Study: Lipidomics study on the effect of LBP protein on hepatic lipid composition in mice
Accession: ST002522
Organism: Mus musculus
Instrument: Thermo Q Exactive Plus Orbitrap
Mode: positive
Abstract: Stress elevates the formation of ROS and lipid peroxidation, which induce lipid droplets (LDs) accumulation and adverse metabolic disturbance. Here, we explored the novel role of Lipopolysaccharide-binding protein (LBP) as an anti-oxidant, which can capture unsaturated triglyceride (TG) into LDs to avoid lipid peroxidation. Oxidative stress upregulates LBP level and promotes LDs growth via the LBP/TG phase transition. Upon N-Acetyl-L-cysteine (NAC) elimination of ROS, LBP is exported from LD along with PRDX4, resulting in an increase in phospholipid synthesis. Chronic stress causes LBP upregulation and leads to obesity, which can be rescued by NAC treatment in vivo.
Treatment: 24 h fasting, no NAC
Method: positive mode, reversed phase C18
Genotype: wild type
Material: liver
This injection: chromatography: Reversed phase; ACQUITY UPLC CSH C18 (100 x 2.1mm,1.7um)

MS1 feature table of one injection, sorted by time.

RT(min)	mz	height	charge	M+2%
8.43	776.577	4.1e6	1	-
8.43	628.493	3.3e6	-	-
8.43	850.607	1.6e6	-	-
8.45	792.589	1.1e7	1	-
8.45	870.540	2.9e6	-	-
8.45	728.519	1.8e6	-	-
8.45	1660.121	1.7e6	1	-
8.45	1245.844	1.0e6	-	-
8.48	725.554	6.7e6	1	-
8.48	844.521	5.3e6	1	-
8.48	584.560	5.1e6	-	-
8.48	604.493	3.6e6	-	-
8.48	806.146	2.6e6	-	-
8.48	864.622	2.4e6	-	-
8.48	1635.113	2.0e6	-	-
8.49	383.330	1.7e6	-	-
8.49	1637.124	1.4e6	-	-
8.51	704.526	1.3e7	1	-
8.51	1598.112	1.0e7	1	55
8.51	648.520	5.1e6	1	-
8.51	1625.132	4.6e6	-	-
8.51	752.522	4.5e6	1	-
8.51	680.524	2.7e6	-	-
8.53	738.646	1.2e7	1	-
8.53	814.535	6.7e6	-	-
8.53	536.164	5.3e6	1	32
8.53	520.508	3.5e6	-	-
8.53	874.784	1.7e6	-	-
8.55	1538.113	1.3e7	1	45
8.55	762.506	3.6e6	1	-
8.55	796.583	3.3e6	-	-
8.57	804.549	1.1e7	1	-
8.57	1574.111	4.2e6	-	-
8.57	1570.083	3.5e6	1	45
8.57	778.537	2.5e6	-	-
8.57	651.535	2.3e6	-	-
8.59	818.566	2.0e6	-	-
8.60	783.704	2.9e6	-	-
8.63	391.278	3.2e6	-	-
8.63	391.027	3.1e6	2	-
